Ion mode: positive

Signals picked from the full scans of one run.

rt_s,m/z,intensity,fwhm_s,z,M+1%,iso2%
8,158.962,7.6e1,17,-,-,-
9,130.968,5.1e1,3,-,-,-
11,143.963,2.1e1,6,-,-,-
14,130.972,4.3e1,5,-,-,-
15,130.968,4.6e1,3,-,-,-
21,117.938,2.6e1,6,-,-,-
23,142.965,1.6e1,4,-,-,-
24,145.931,3.0e1,15,-,-,-
24,158.000,2.0e1,7,-,-,-
25,158.005,2.0e1,5,-,-,-
27,186.954,2.4e1,3,-,-,-
27,114.972,1.7e1,4,-,-,-
29,113.968,5.2e1,31,-,-,-
29,158.962,7.8e1,21,-,-,-
31,145.936,2.1e1,7,-,-,-
32,158.001,2.4e1,9,-,-,-
32,186.954,2.3e1,6,-,-,-
32,117.937,2.2e1,5,-,-,-
33,130.968,4.2e1,15,1,10,-
34,118.945,1.4e1,6,-,-,-
38,139.968,1.5e1,9,-,-,-
39,143.961,2.8e1,12,-,-,-
39,145.936,2.5e1,3,-,-,-
39,117.940,2.5e1,9,-,-,-
39,186.949,2.1e1,3,-,-,-
41,146.168,2.8e1,3,-,-,-
42,226.981,5.4e1,3,-,-,-
42,123.044,3.7e1,4,-,-,-
42,116.990,3.5e1,2,-,-,-
42,329.881,2.6e1,4,-,-,-
43,584.850,7.5e1,3,-,-,-
43,452.871,7.3e1,2,-,-,-
43,442.849,6.1e1,3,-,-,-
43,582.852,5.8e1,3,-,-,-
43,645.793,5.4e1,4,-,-,-
43,727.791,5.3e1,4,-,-,-
43,327.876,5.1e1,4,-,-,-
43,583.855,4.9e1,4,-,-,-
43,110.682,4.7e1,3,-,-,-
43,567.810,3.9e1,2,-,-,-
43,115.992,3.8e1,4,-,-,-
43,297.931,3.4e1,4,-,-,-
43,105.009,3.4e1,5,-,-,-
43,897.720,3.0e1,2,-,-,-
43,942.708,2.9e1,3,-,-,-
43,870.254,2.7e1,4,-,-,-
43,110.548,2.6e1,4,-,-,-
43,986.705,2.5e1,3,-,-,-
43,982.724,2.4e1,4,-,-,-
43,328.879,2.2e1,5,-,-,-
43,514.772,1.8e1,3,-,-,-
43,756.785,6.9e1,4,-,-,-
43,754.792,6.5e1,4,-,-,-
43,870.751,6.3e1,3,-,-,-
43,498.870,5.6e1,4,-,-,-
43,110.320,5.4e1,4,-,-,-
43,451.873,5.4e1,4,-,-,-
43,784.747,5.2e1,3,-,-,-
43,445.803,5.0e1,4,-,-,-
43,558.800,5.0e1,3,-,-,-
43,301.889,4.9e1,4,-,-,-
43,868.772,4.7e1,4,-,-,-
43,842.751,4.6e1,3,-,-,-
43,898.710,4.4e1,3,-,-,-
43,133.002,4.0e1,4,-,-,-
43,500.854,3.9e1,3,-,-,-
43,698.799,3.6e1,3,-,-,-
43,227.980,3.4e1,3,-,-,-
43,123.048,3.0e1,3,-,-,-
43,153.034,2.6e1,4,-,-,-
43,983.713,2.5e1,3,-,-,-
43,874.714,2.4e1,4,-,-,-
43,926.756,1.7e1,3,-,-,-
43,566.820,1.6e1,4,-,-,-
44,411.900,6.7e1,4,-,-,-
44,757.763,6.6e1,4,-,-,-
44,869.755,5.8e1,3,-,-,-
44,786.748,5.8e1,3,-,-,-
44,529.833,5.6e1,4,-,-,-
44,482.824,5.1e1,3,-,-,-
44,483.819,5.0e1,4,-,-,-
44,872.730,3.6e1,4,-,-,-
44,222.902,2.9e1,3,-,-,-
44,110.266,2.8e1,3,-,-,-
44,885.719,2.7e1,3,-,-,-
44,537.847,2.4e1,3,-,-,-
44,468.881,2.1e1,3,-,-,-
44,441.850,8.1e1,3,-,-,-
44,525.865,7.8e1,3,-,-,-
44,117.951,3.8e1,3,-,-,-
44,130.021,2.6e1,4,-,-,-
44,149.954,2.3e1,4,-,-,-
47,426.797,5.5e1,2,-,-,-
48,207.887,6.9e1,3,-,-,-
50,582.641,5.7e1,2,-,-,-
50,304.137,3.4e1,3,-,-,-
51,348.763,7.1e1,4,-,-,-
51,131.055,7.0e1,5,-,-,-
51,120.067,6.6e1,4,-,-,-
51,176.889,2.8e1,4,-,-,-
